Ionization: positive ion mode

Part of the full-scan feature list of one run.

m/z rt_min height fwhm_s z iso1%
300.966 14.91 1.9e1 9 - -
413.262 14.91 1.9e1 8 - -
101.017 14.92 2.4e1 5 - -
648.592 14.92 1.8e1 10 - -
114.019 14.92 1.5e1 12 - -
186.981 14.93 5.4e1 9 - -
505.223 14.93 3.6e1 4 - -
144.986 14.93 3.1e1 5 - -
548.487 14.93 3.0e1 8 - -
468.431 14.93 2.0e1 4 - -
522.474 14.93 3.6e1 5 - -
648.606 14.93 1.8e1 4 - -
537.487 14.93 1.8e1 7 - -
478.416 14.93 1.4e1 4 - -
543.173 14.94 5.3e1 5 - -
632.580 14.94 1.9e1 4 - -
100.965 14.94 1.7e1 7 - -
156.994 14.94 1.3e1 3 - -
142.993 14.95 3.8e1 13 - -
606.556 14.95 2.9e1 8 - -
241.882 14.95 2.9e1 2 - -
494.444 14.95 2.5e1 5 - -
113.521 14.95 1.4e1 5 - -
549.475 14.96 1.5e1 4 - -
149.026 14.96 1.4e1 6 - -
590.521 14.97 3.2e1 12 - -
562.507 14.97 2.7e1 3 - -
632.563 14.97 2.4e1 8 - -
511.481 14.97 1.5e1 6 - -
542.182 14.98 3.9e1 5 - -
496.455 14.98 2.9e1 10 - -
182.964 14.98 5.3e1 16 - -
580.175 14.98 2.6e1 5 - -
617.391 14.98 2.4e1 5 - -
245.214 14.98 2.0e1 3 - -
829.444 14.99 7.3e1 5 1 64
508.248 14.99 6.1e1 5 - -
281.244 14.99 3.0e1 4 - -
437.272 14.99 2.5e1 4 - -
634.603 14.99 2.3e1 5 - -
